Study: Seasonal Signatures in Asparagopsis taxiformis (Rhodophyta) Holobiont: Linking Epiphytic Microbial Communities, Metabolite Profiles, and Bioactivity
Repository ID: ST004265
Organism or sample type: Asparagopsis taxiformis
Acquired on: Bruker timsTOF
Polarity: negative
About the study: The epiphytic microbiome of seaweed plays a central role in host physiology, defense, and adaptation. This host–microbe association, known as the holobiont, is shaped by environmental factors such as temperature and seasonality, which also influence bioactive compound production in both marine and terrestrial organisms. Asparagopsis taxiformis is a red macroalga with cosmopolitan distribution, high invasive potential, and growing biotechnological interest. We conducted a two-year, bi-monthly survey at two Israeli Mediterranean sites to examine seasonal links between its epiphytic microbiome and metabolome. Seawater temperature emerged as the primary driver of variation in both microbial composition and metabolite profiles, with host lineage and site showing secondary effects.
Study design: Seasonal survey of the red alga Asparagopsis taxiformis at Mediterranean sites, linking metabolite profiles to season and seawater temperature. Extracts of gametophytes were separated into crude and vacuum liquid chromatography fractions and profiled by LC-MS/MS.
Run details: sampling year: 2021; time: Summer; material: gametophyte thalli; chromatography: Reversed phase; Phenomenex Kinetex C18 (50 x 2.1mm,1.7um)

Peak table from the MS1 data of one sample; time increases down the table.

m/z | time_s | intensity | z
320.7411 | 376 | 2.5e3 | -
620.6221 | 376 | 2.5e3 | -
630.6086 | 376 | 2.2e3 | -
730.5425 | 376 | 2.2e3 | -
118.9119 | 376 | 1.3e3 | -
504.6608 | 378 | 5.9e3 | -
206.9497 | 378 | 5.7e3 | -
542.7303 | 378 | 4.0e3 | -
640.5592 | 378 | 3.4e3 | -
540.7313 | 378 | 3.0e3 | -
544.7306 | 378 | 3.0e3 | -
621.6226 | 378 | 2.4e3 | -
386.9262 | 378 | 2.2e3 | -
582.6945 | 378 | 2.1e3 | -
642.5562 | 379 | 6.9e3 | -
644.5536 | 379 | 6.1e3 | -
311.9428 | 379 | 4.7e3 | -
285.1163 | 379 | 4.3e3 | -
574.6651 | 379 | 3.9e3 | -
632.7405 | 379 | 3.9e3 | -
249.1496 | 379 | 3.5e3 | -
634.7391 | 379 | 3.0e3 | -
646.5523 | 379 | 2.9e3 | -
630.7430 | 379 | 2.7e3 | -
313.9398 | 379 | 2.7e3 | -
576.6631 | 379 | 2.6e3 | -
572.6672 | 379 | 2.6e3 | -
620.6596 | 379 | 2.3e3 | -
334.8962 | 381 | 4.0e3 | -
239.0596 | 381 | 4.0e3 | -
642.5942 | 381 | 3.5e3 | -
162.9600 | 381 | 2.1e3 | -
144.9647 | 381 | 1.6e3 | -
546.7593 | 381 | 1.6e3 | -
644.5056 | 381 | 1.6e3 | -
120.9098 | 381 | 1.4e3 | -
722.5178 | 382 | 2.4e3 | -
278.1408 | 382 | 2.4e3 | -
642.5085 | 382 | 1.7e3 | -
640.5103 | 382 | 1.6e3 | -
122.9675 | 383 | 4.7e3 | -
640.5965 | 383 | 4.6e3 | -
313.1193 | 383 | 3.4e3 | -
312.9142 | 383 | 3.0e3 | -
718.5228 | 383 | 2.8e3 | -
690.5098 | 383 | 2.4e3 | -
458.7368 | 383 | 2.0e3 | -
496.6706 | 383 | 1.9e3 | -
496.6242 | 383 | 1.7e3 | -
608.6886 | 383 | 1.7e3 | -
415.1142 | 383 | 1.5e3 | -
636.5984 | 383 | 1.5e3 | -
260.8416 | 383 | 1.4e3 | -
720.5201 | 384 | 3.0e3 | -
688.5110 | 384 | 2.0e3 | -
492.6746 | 384 | 1.8e3 | -
462.7325 | 384 | 1.7e3 | -
332.8394 | 384 | 1.2e3 | -
638.5978 | 385 | 3.6e3 | -
414.7464 | 385 | 3.2e3 | -
540.6612 | 385 | 2.9e3 | -
546.8754 | 385 | 2.8e3 | -
553.6573 | 385 | 2.1e3 | -
680.5876 | 385 | 2.0e3 | -
596.6073 | 385 | 1.8e3 | -
356.8988 | 386 | 4.7e3 | -
682.5859 | 386 | 3.5e3 | 1
460.7345 | 386 | 3.3e3 | -
594.6082 | 386 | 3.3e3 | -
412.7494 | 386 | 2.9e3 | -
686.5829 | 386 | 2.8e3 | -
494.6729 | 386 | 2.7e3 | -
400.8677 | 386 | 2.3e3 | -
592.6094 | 386 | 2.3e3 | -
616.7112 | 386 | 1.9e3 | -
688.5822 | 386 | 1.6e3 | -
590.6119 | 386 | 1.5e3 | -
686.6838 | 387 | 2.5e3 | -
204.9130 | 387 | 2.4e3 | -
634.5847 | 387 | 1.7e3 | -
527.8438 | 387 | 1.6e3 | -
614.7116 | 387 | 1.5e3 | -
393.1463 | 387 | 1.3e3 | -
440.8589 | 387 | 1.2e3 | -
352.9028 | 388 | 4.8e3 | -
294.9038 | 388 | 3.7e3 | -
632.5868 | 388 | 3.6e3 | -
670.5023 | 388 | 2.1e3 | -
622.5647 | 388 | 2.0e3 | -
285.9753 | 388 | 1.9e3 | -
374.8917 | 388 | 1.8e3 | -
286.9692 | 390 | 4.8e3 | -
468.6576 | 390 | 3.3e3 | -
672.5003 | 390 | 2.5e3 | -
280.1554 | 390 | 1.8e3 | -
216.9327 | 391 | 2.4e3 | -
236.0927 | 392 | 3.2e3 | -
764.5447 | 392 | 2.8e3 | -
372.8943 | 392 | 1.4e3 | -
844.3513 | 393 | 5.6e3 | -
702.4244 | 393 | 4.6e3 | -
842.3543 | 393 | 4.5e3 | -
846.3489 | 393 | 4.3e3 | -
185.1545 | 393 | 4.0e3 | -
764.4263 | 393 | 3.5e3 | -
762.4282 | 393 | 3.4e3 | -
708.4186 | 393 | 3.1e3 | -
230.8308 | 393 | 3.1e3 | -
628.6774 | 393 | 3.0e3 | -
840.3554 | 393 | 2.7e3 | -
278.1396 | 393 | 2.7e3 | -
848.3474 | 393 | 2.4e3 | -
760.4312 | 393 | 2.1e3 | -
766.5430 | 393 | 2.0e3 | -
764.5015 | 393 | 1.9e3 | -
766.4254 | 393 | 1.9e3 | -
762.5042 | 393 | 1.9e3 | -
630.6769 | 393 | 1.6e3 | -
706.4207 | 395 | 6.0e3 | -
704.4227 | 395 | 5.9e3 | -
658.6583 | 395 | 4.9e3 | -
652.6628 | 395 | 4.5e3 | -
596.6521 | 395 | 2.9e3 | -
140.9378 | 396 | 7.1e3 | -
816.5044 | 396 | 6.3e3 | 1
814.5058 | 396 | 5.6e3 | -
432.6930 | 396 | 3.5e3 | -
276.8187 | 396 | 3.0e3 | -
386.6871 | 396 | 3.0e3 | -
704.5249 | 396 | 2.9e3 | -
495.0547 | 396 | 2.8e3 | -
446.7088 | 396 | 2.8e3 | -
812.5082 | 396 | 2.2e3 | -
702.5266 | 396 | 2.2e3 | -
706.5221 | 396 | 1.8e3 | -
493.0565 | 396 | 1.7e3 | -
688.5951 | 396 | 1.7e3 | -
686.5955 | 396 | 1.5e3 | -
226.8346 | 397 | 3.4e3 | -
552.9987 | 397 | 3.3e3 | -
554.9967 | 397 | 2.9e3 | -
396.6713 | 397 | 2.6e3 | -
556.9960 | 397 | 1.2e3 | -
228.8327 | 398 | 6.2e3 | -
482.5913 | 398 | 5.8e3 | -
265.1084 | 398 | 3.1e3 | -
465.0911 | 398 | 3.0e3 | -
484.5892 | 398 | 2.9e3 | -
467.0897 | 398 | 2.5e3 | -
389.2726 | 398 | 2.3e3 | -
404.6633 | 398 | 2.3e3 | -
660.6596 | 398 | 1.3e3 | -
240.1240 | 398 | 1.1e3 | -
480.9703 | 400 | 4.7e3 | -
542.5675 | 400 | 4.2e3 | -
478.5953 | 400 | 3.3e3 | -
220.9452 | 400 | 3.3e3 | -
540.5690 | 400 | 3.2e3 | -
222.9432 | 400 | 2.6e3 | -
380.7161 | 400 | 1.9e3 | -
528.5797 | 400 | 1.7e3 | -
634.5024 | 400 | 1.5e3 | -
346.7568 | 401 | 6.9e3 | -
590.5134 | 401 | 6.9e3 | -
344.7588 | 401 | 6.7e3 | -
480.5935 | 401 | 6.2e3 | -
297.1527 | 401 | 3.9e3 | -
442.6782 | 401 | 3.8e3 | -
416.1094 | 401 | 3.3e3 | -
444.6753 | 401 | 2.7e3 | -
440.6795 | 401 | 2.7e3 | -
379.2483 | 401 | 2.5e3 | -
348.7543 | 401 | 2.5e3 | -
140.9782 | 401 | 2.4e3 | -
428.6638 | 401 | 2.3e3 | -
313.2384 | 401 | 1.9e3 | -
362.7510 | 401 | 1.9e3 | -
814.4636 | 401 | 1.8e3 | -
162.9194 | 401 | 1.6e3 | -
416.9019 | 403 | 4.9e3 | -
412.9064 | 403 | 4.9e3 | -
328.8311 | 403 | 4.2e3 | -
274.8210 | 403 | 3.0e3 | -
488.9400 | 403 | 2.8e3 | -
330.8292 | 403 | 2.5e3 | -
326.8327 | 403 | 2.3e3 | -
812.4640 | 403 | 2.0e3 | -
350.2338 | 403 | 1.9e3 | -
714.5282 | 403 | 1.7e3 | -
356.9162 | 404 | 5.9e3 | -
778.5613 | 405 | 5.6e3 | 1
776.5627 | 405 | 4.6e3 | 1
358.9143 | 405 | 3.5e3 | -
354.9183 | 405 | 3.3e3 | -
774.5645 | 405 | 2.2e3 | 1
782.5580 | 405 | 1.9e3 | -
512.6835 | 406 | 6.0e3 | -
514.6815 | 406 | 3.4e3 | -
510.6849 | 406 | 3.2e3 | -
706.5887 | 406 | 2.8e3 | -
708.5876 | 406 | 2.6e3 | -
322.7570 | 406 | 1.7e3 | -
291.1995 | 408 | 5.6e3 | -
269.2122 | 408 | 4.0e3 | -
184.9276 | 408 | 1.5e3 | -
395.2434 | 409 | 3.8e3 | -
382.7585 | 409 | 3.6e3 | -
526.7354 | 409 | 2.5e3 | -
558.6715 | 409 | 2.0e3 | -
710.6522 | 409 | 1.6e3 | -
318.7407 | 409 | 1.4e3 | -
376.9066 | 409 | 1.2e3 | -
268.8255 | 409 | 1.1e3 | -
373.1180 | 411 | 6.7e3 | -
351.1359 | 411 | 5.4e3 | -
292.1554 | 411 | 3.1e3 | -
271.2285 | 411 | 2.9e3 | -
413.1103 | 411 | 2.7e3 | -
411.1128 | 411 | 2.6e3 | -
182.9295 | 411 | 2.2e3 | -
296.8421 | 411 | 2.2e3 | -
285.2067 | 411 | 1.9e3 | -
380.7611 | 411 | 1.5e3 | -
562.7566 | 411 | 1.4e3 | -
410.8263 | 411 | 1.4e3 | -
349.1377 | 412 | 4.8e3 | -
408.8298 | 412 | 3.3e3 | -
406.8318 | 412 | 3.2e3 | -
594.9629 | 414 | 6.4e3 | -
562.5978 | 414 | 4.6e3 | -
402.7459 | 414 | 4.5e3 | -
374.7514 | 414 | 4.3e3 | -
372.7537 | 414 | 4.3e3 | -
400.7483 | 414 | 3.6e3 | -
560.6001 | 414 | 3.2e3 | -
320.8226 | 414 | 2.9e3 | -
770.4366 | 414 | 2.5e3 | -
404.7425 | 414 | 1.8e3 | -
118.9120 | 414 | 1.8e3 | -
162.9013 | 414 | 1.7e3 | -
724.4479 | 415 | 6.7e3 | -
726.4464 | 415 | 6.3e3 | -
564.5967 | 415 | 5.0e3 | -
722.4503 | 415 | 4.3e3 | -
568.6680 | 415 | 3.3e3 | -
596.6513 | 415 | 3.3e3 | -
728.4439 | 415 | 3.1e3 | -
522.8231 | 415 | 3.1e3 | -
524.8217 | 415 | 3.1e3 | -
570.6665 | 415 | 2.9e3 | -
322.8209 | 415 | 1.6e3 | -
426.6649 | 417 | 6.4e3 | -
638.5140 | 417 | 6.4e3 | -
630.5244 | 417 | 5.6e3 | -
422.6689 | 417 | 5.5e3 | -
554.5946 | 417 | 4.9e3 | -
490.6360 | 417 | 4.6e3 | -
296.8227 | 417 | 3.1e3 | -
684.4991 | 417 | 2.5e3 | -
566.6710 | 417 | 2.2e3 | -
164.8993 | 417 | 1.8e3 | -
618.6101 | 419 | 6.2e3 | -
416.9189 | 419 | 5.8e3 | -
608.6217 | 419 | 5.5e3 | -
304.8303 | 419 | 4.8e3 | -
552.5969 | 419 | 4.0e3 | -
222.9071 | 419 | 3.4e3 | -
252.8325 | 419 | 3.2e3 | -
418.9169 | 419 | 2.9e3 | -
414.9209 | 419 | 2.8e3 | -
224.9047 | 419 | 2.7e3 | -
624.9831 | 419 | 2.2e3 | -
312.8215 | 419 | 1.6e3 | -
278.8294 | 419 | 1.1e3 | -
792.5763 | 421 | 4.5e3 | -
794.5746 | 421 | 3.4e3 | -
622.9859 | 421 | 2.3e3 | -
788.5799 | 421 | 1.7e3 | -
858.4693 | 421 | 1.6e3 | -
329.2693 | 421 | 1.4e3 | -
796.5720 | 421 | 1.3e3 | -
340.9389 | 422 | 5.5e3 | -
344.9354 | 422 | 5.2e3 | -
790.5779 | 422 | 3.4e3 | 1
598.5583 | 422 | 3.0e3 | -
480.6577 | 422 | 2.6e3 | -
596.5593 | 422 | 2.4e3 | -
365.2152 | 422 | 1.8e3 | -
478.6591 | 422 | 1.8e3 | -
640.5093 | 424 | 6.1e3 | -
644.5053 | 424 | 5.4e3 | -
562.5817 | 424 | 3.6e3 | -
560.5835 | 424 | 3.5e3 | -
618.7264 | 424 | 2.8e3 | -
294.7614 | 424 | 2.2e3 | -
558.5859 | 424 | 2.0e3 | -
804.3566 | 425 | 4.6e3 | -
806.3547 | 425 | 4.2e3 | -
296.7590 | 425 | 4.0e3 | -
802.3582 | 425 | 3.8e3 | -
274.1811 | 425 | 2.8e3 | -
646.5033 | 425 | 2.4e3 | -
784.5540 | 425 | 2.0e3 | -
297.2431 | 425 | 1.4e3 | -
443.1409 | 425 | 1.3e3 | -
298.7569 | 427 | 3.8e3 | -
470.7237 | 427 | 3.0e3 | -
656.9058 | 427 | 1.4e3 | -
632.5628 | 429 | 6.2e3 | -
242.8298 | 429 | 4.9e3 | -
636.5586 | 429 | 4.7e3 | -
384.7566 | 429 | 4.6e3 | -
246.8256 | 429 | 4.5e3 | -
146.9311 | 429 | 4.2e3 | -
564.7698 | 429 | 1.6e3 | -
322.7567 | 429 | 1.5e3 | -
362.7501 | 429 | 1.4e3 | -
670.9717 | 429 | 1.4e3 | -
654.9075 | 429 | 1.1e3 | -
686.5318 | 431 | 7.0e3 | -
760.4151 | 431 | 6.7e3 | -
526.5454 | 431 | 6.6e3 | -
520.5516 | 431 | 6.0e3 | -
284.8401 | 431 | 5.6e3 | -
332.7412 | 431 | 5.4e3 | -
758.4165 | 431 | 5.0e3 | -
718.4247 | 431 | 4.9e3 | -
672.4775 | 431 | 4.8e3 | -
330.7429 | 431 | 4.8e3 | -
305.2150 | 431 | 4.8e3 | -
762.4123 | 431 | 4.6e3 | -
100.9875 | 431 | 4.5e3 | -
684.5039 | 431 | 4.3e3 | -
629.0337 | 431 | 3.7e3 | -
627.0355 | 431 | 3.5e3 | -
672.5163 | 431 | 3.3e3 | -
638.7310 | 431 | 3.0e3 | -
248.7557 | 431 | 3.0e3 | -
254.7496 | 431 | 2.7e3 | -
320.7396 | 431 | 2.4e3 | -
764.4091 | 431 | 2.2e3 | -
756.4170 | 431 | 2.2e3 | -
702.8936 | 431 | 2.1e3 | -
704.8934 | 431 | 1.9e3 | -
386.7548 | 431 | 1.8e3 | -
287.2225 | 431 | 1.8e3 | -
172.8828 | 431 | 1.6e3 | -
780.8046 | 431 | 1.4e3 | -
862.7144 | 431 | 1.4e3 | -
158.8450 | 431 | 1.3e3 | -
698.5026 | 432 | 5.2e3 | -
321.2105 | 432 | 5.1e3 | -
646.7248 | 432 | 3.5e3 | -
366.7464 | 432 | 2.8e3 | -
318.7411 | 432 | 2.7e3 | -
583.0858 | 432 | 2.5e3 | -
294.7439 | 432 | 1.6e3 | -
782.8032 | 432 | 1.4e3 | -
562.7750 | 432 | 1.4e3 | -
654.9587 | 432 | 1.2e3 | -
690.6515 | 434 | 4.4e3 | -
412.0401 | 434 | 4.0e3 | -
414.0383 | 434 | 4.0e3 | -
365.2152 | 434 | 3.1e3 | -
286.7393 | 434 | 3.1e3 | -
364.7485 | 434 | 2.9e3 | -
252.8095 | 434 | 2.3e3 | -
182.9296 | 434 | 2.0e3 | -
331.2313 | 434 | 1.8e3 | -
368.7257 | 434 | 1.5e3 | -
343.1912 | 435 | 6.8e3 | -
686.6548 | 435 | 5.0e3 | -
547.1095 | 435 | 4.2e3 | -
508.6561 | 435 | 3.6e3 | -
510.6538 | 435 | 3.1e3 | -
646.7029 | 435 | 3.0e3 | -
545.1117 | 435 | 2.7e3 | -
422.6574 | 435 | 2.6e3 | -
492.6415 | 435 | 2.4e3 | -
549.1077 | 435 | 2.3e3 | -
364.7292 | 435 | 2.2e3 | -
184.9274 | 435 | 2.0e3 | -
585.0838 | 435 | 1.9e3 | -
872.4836 | 435 | 1.8e3 | -
308.8270 | 435 | 1.8e3 | -
870.4874 | 435 | 1.8e3 | -
692.6514 | 435 | 1.6e3 | -
426.8632 | 435 | 1.6e3 | -
310.8245 | 435 | 1.5e3 | -
684.6586 | 435 | 1.4e3 | -
366.7276 | 437 | 2.9e3 | -
416.6631 | 437 | 2.2e3 | -
284.7401 | 437 | 1.3e3 | -
295.2283 | 438 | 1.8e3 | -
299.2593 | 439 | 3.1e3 | -
643.7457 | 439 | 2.7e3 | -
645.7432 | 439 | 2.4e3 | -
289.0448 | 439 | 2.3e3 | -
383.2438 | 439 | 2.1e3 | -
604.6459 | 440 | 5.7e3 | -
